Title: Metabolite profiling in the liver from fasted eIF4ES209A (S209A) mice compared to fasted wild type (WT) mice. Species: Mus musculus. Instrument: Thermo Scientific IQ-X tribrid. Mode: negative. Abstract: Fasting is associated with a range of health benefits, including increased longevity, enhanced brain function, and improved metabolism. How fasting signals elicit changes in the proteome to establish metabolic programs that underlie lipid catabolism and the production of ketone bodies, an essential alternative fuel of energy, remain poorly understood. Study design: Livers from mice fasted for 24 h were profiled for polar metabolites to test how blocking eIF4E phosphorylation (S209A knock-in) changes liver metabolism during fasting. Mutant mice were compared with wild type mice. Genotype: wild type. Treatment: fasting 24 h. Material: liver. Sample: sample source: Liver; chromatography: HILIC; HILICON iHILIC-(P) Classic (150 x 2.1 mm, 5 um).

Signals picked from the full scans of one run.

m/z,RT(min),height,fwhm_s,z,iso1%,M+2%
169.098,1.65,9.3e5,6,1,9,-
91.030,1.65,8.9e5,6,-,-,-
597.304,1.65,8.1e5,6,1,27,-
164.891,1.65,7.3e5,6,-,-,-
595.289,1.65,6.8e5,7,1,32,-
176.072,1.65,6.0e5,6,-,-,-
242.176,1.65,5.0e5,6,-,-,-
224.894,1.65,4.1e5,4,-,-,-
510.253,1.65,3.9e5,7,1,30,-
222.897,1.65,3.5e5,4,-,-,-
203.083,1.65,3.3e5,6,-,-,-
107.025,1.65,2.6e5,6,-,-,-
165.041,1.65,2.5e5,6,-,-,-
188.952,1.67,2.8e7,6,1,7,67
144.962,1.67,1.8e7,6,1,6,64
192.946,1.67,3.2e6,6,1,7,-
148.956,1.67,1.9e6,6,-,-,-
571.289,1.67,1.4e6,7,1,30,6
142.100,1.67,6.1e5,7,-,-,-
285.207,1.67,5.7e5,7,1,15,-
129.056,1.67,5.1e5,9,1,7,-
171.103,1.70,1.3e6,7,1,12,81
163.076,1.70,4.1e5,7,-,-,-
172.098,1.72,1.3e7,7,1,8,-
101.024,1.72,3.3e5,7,-,-,-
115.076,1.74,5.3e6,6,1,6,-
524.278,1.74,3.5e6,7,1,32,6
216.124,1.74,8.8e5,6,-,-,-
174.059,1.74,8.1e5,6,-,-,-
154.990,1.74,8.1e5,6,-,-,-
74.025,1.74,7.8e5,7,-,-,-
187.134,1.74,4.9e5,6,-,-,-
471.312,1.74,3.6e5,20,-,-,-
152.072,1.74,3.0e5,7,-,-,-
141.092,1.74,3.0e5,7,-,-,-
647.343,1.74,2.8e5,10,1,39,-
156.988,1.74,2.5e5,6,-,-,-
514.284,1.77,1.2e8,7,1,30,4
478.294,1.77,3.8e6,7,1,25,-
480.309,1.77,2.8e6,7,1,25,6
500.278,1.77,2.7e6,7,1,29,5
476.278,1.77,2.1e6,7,1,23,-
517.285,1.77,1.2e6,7,1,19,-
164.039,1.77,1.2e6,6,-,-,-
431.229,1.77,1.1e6,6,1,20,-
214.833,1.77,1.0e6,12,-,-,-
191.050,1.77,9.7e5,6,-,-,-
345.207,1.77,9.3e5,6,1,24,-
365.233,1.77,9.0e5,12,1,24,-
212.835,1.77,8.8e5,12,-,-,-
215.111,1.77,7.8e5,7,2,18,-
303.765,1.77,6.4e5,6,-,-,-
391.285,1.77,6.1e5,7,1,23,-
283.191,1.77,5.1e5,6,-,-,-
128.570,1.77,5.1e5,7,-,-,-
301.767,1.77,4.6e5,4,-,-,-
305.763,1.77,4.2e5,6,-,-,-
310.733,1.77,4.1e5,6,-,-,-
216.830,1.77,4.0e5,10,-,-,-
160.044,1.77,4.0e5,7,-,-,-
128.573,1.77,3.8e5,7,-,-,-
283.264,1.77,3.5e5,9,1,25,-
292.802,1.77,3.3e5,6,-,-,-
223.860,1.77,3.2e5,6,-,-,-
343.191,1.77,3.0e5,7,1,16,-
237.124,1.77,2.9e5,26,1,17,-
449.327,1.77,2.9e5,9,1,33,-
303.233,1.77,2.8e5,9,1,22,-
363.218,1.77,2.5e5,7,-,-,-
130.931,1.79,7.1e6,10,1,2,-
114.936,1.79,4.1e6,10,1,2,45
219.864,1.79,1.4e6,6,-,-,-
221.862,1.79,1.3e6,6,-,-,-
203.869,1.79,1.2e6,6,-,-,-
487.306,1.79,1.2e6,7,1,28,-
205.867,1.79,1.1e6,6,-,-,-
312.731,1.79,7.5e5,6,-,-,-
281.249,1.79,6.7e5,9,1,21,-
314.729,1.79,6.7e5,6,-,-,-
473.327,1.79,4.0e5,9,1,30,-
294.800,1.79,4.0e5,6,-,-,-
343.665,1.79,3.4e5,7,2,40,-
146.926,1.79,3.3e5,16,-,-,-
325.202,1.79,2.7e5,6,-,-,-
452.278,1.82,6.1e6,9,1,24,4
131.071,1.82,4.3e6,6,1,7,-
628.325,1.82,2.0e6,9,1,34,8
202.108,1.82,9.4e5,6,-,-,-
481.236,1.82,5.1e5,9,1,31,-
170.082,1.82,4.3e5,7,-,-,-
236.093,1.82,3.5e5,6,-,-,-
154.942,1.82,3.2e5,6,-,-,-
566.325,1.82,2.9e5,9,1,26,-
975.641,1.82,2.7e5,4,-,-,-
271.191,1.82,2.6e5,7,-,-,-
584.357,1.84,5.9e6,9,1,31,7
437.267,1.84,2.6e6,9,1,23,4
604.325,1.84,1.4e6,9,1,33,11
206.082,1.84,1.2e6,6,1,14,-
128.072,1.84,9.3e5,7,-,-,-
214.108,1.84,6.0e5,7,-,-,-
565.362,1.84,5.2e5,9,1,28,-
463.283,1.84,4.2e5,9,-,-,-
155.083,1.84,3.2e5,6,-,-,-
582.341,1.86,2.1e6,9,1,29,-
200.013,1.86,1.8e6,6,1,6,6
189.034,1.86,1.2e6,7,-,-,-
223.798,1.86,1.0e6,16,-,-,-
221.800,1.86,6.9e5,12,-,-,-
225.796,1.86,6.0e5,12,-,-,-
457.236,1.86,4.8e5,7,1,21,-
288.619,1.86,3.0e5,7,2,33,-
157.087,1.86,2.9e5,7,-,-,-
580.325,1.89,3.6e6,10,1,31,-
172.098,1.89,3.6e6,6,1,8,-
433.236,1.89,1.8e6,10,1,23,-
222.027,1.89,5.6e5,7,-,-,-
530.279,1.89,3.8e5,10,1,30,-
561.331,1.89,3.2e5,10,1,32,-
130.087,1.89,2.8e5,7,-,-,-
459.252,1.89,2.8e5,10,-,-,-
435.252,1.91,2.0e6,12,1,23,-
123.902,1.91,6.8e5,16,-,-,-
405.265,1.91,4.2e5,9,1,25,-
216.124,1.91,3.4e5,7,-,-,-
125.900,1.91,2.6e5,10,-,-,-
556.325,1.94,1.5e7,10,1,28,6
158.082,1.94,1.2e7,7,1,7,1
409.236,1.94,9.0e6,10,1,21,3
537.331,1.94,2.0e6,9,1,26,5
74.025,1.94,1.1e6,7,-,-,-
494.325,1.94,9.8e5,9,1,27,5
904.568,1.94,9.2e5,7,1,51,15
160.044,1.94,8.9e5,6,1,6,-
194.049,1.94,8.1e5,6,1,7,-
180.019,1.94,6.3e5,10,1,6,-
540.331,1.94,4.2e5,10,1,42,-
989.657,1.94,3.5e5,7,1,48,18
464.278,1.94,3.0e5,9,1,26,-
928.568,1.94,2.7e5,10,1,57,-
125.001,1.94,2.6e5,10,-,-,-
101.061,1.96,2.0e6,10,1,5,-
918.584,1.96,3.7e5,7,1,46,12
554.310,1.96,3.4e5,10,1,34,-
300.158,1.96,2.7e5,7,2,37,-
407.280,1.98,2.8e6,13,1,25,4
192.067,1.98,2.0e6,6,1,10,-
261.134,1.98,9.0e5,7,1,12,-
450.286,1.98,3.4e5,9,1,30,-
347.223,1.98,3.0e5,9,1,20,-
117.056,2.01,3.9e6,4,-,-,-
87.009,2.01,2.8e6,7,1,3,-
379.213,2.01,5.4e5,13,1,23,-
114.020,2.01,3.1e5,7,-,-,-
126.936,2.03,2.1e6,6,-,-,-
128.933,2.03,1.4e6,6,-,-,-
82.946,2.03,1.0e6,6,-,-,-
128.084,2.03,8.2e5,7,-,-,-
257.176,2.03,7.4e5,7,1,15,-
84.943,2.03,7.1e5,6,-,-,-
150.023,2.06,2.8e6,7,1,4,4
156.067,2.06,2.2e6,7,1,7,-
177.034,2.06,1.7e6,7,1,5,4
91.022,2.06,1.0e6,7,-,-,-
118.059,2.06,7.4e5,6,1,12,-
124.991,2.06,6.1e5,7,-,-,-
71.050,2.06,2.6e5,6,-,-,-
190.054,2.08,5.6e5,7,-,-,-
277.123,2.08,5.2e5,7,1,12,-
153.067,2.11,4.6e6,6,1,7,-
194.013,2.11,3.8e6,12,1,5,4
175.018,2.11,1.3e6,6,-,-,-
121.030,2.11,1.1e6,6,-,-,-
159.103,2.11,9.9e5,6,-,-,-
216.124,2.11,7.2e5,6,-,-,-
101.025,2.11,2.9e5,7,-,-,-
99.009,2.13,2.2e6,4,-,-,-
295.609,2.13,8.7e5,6,2,30,-
176.998,2.13,7.4e5,6,-,-,-
188.093,2.13,7.0e5,6,1,8,-
210.008,2.13,6.4e5,6,-,-,-
255.160,2.13,6.3e5,6,1,14,-
131.035,2.13,5.5e5,4,-,-,-
182.013,2.13,5.4e5,6,-,-,-
214.109,2.13,5.4e5,6,1,15,-
127.077,2.13,5.2e5,6,-,-,-
530.280,2.13,4.2e5,6,1,30,-
223.036,2.13,4.1e5,6,-,-,-
309.133,2.13,3.2e5,6,-,-,-
201.113,2.13,2.9e5,7,-,-,-
202.109,2.13,2.9e5,7,-,-,-
393.265,2.13,2.6e5,6,1,25,-
149.987,2.13,2.5e5,6,-,-,-
144.067,2.15,1.6e7,6,1,7,-
74.025,2.15,2.4e6,6,1,2,-
514.285,2.15,1.9e6,6,1,29,4
87.045,2.15,1.5e6,6,-,-,-
176.039,2.15,7.4e5,6,1,6,-
129.056,2.15,4.3e5,6,-,-,-
381.229,2.15,4.2e5,7,1,24,-
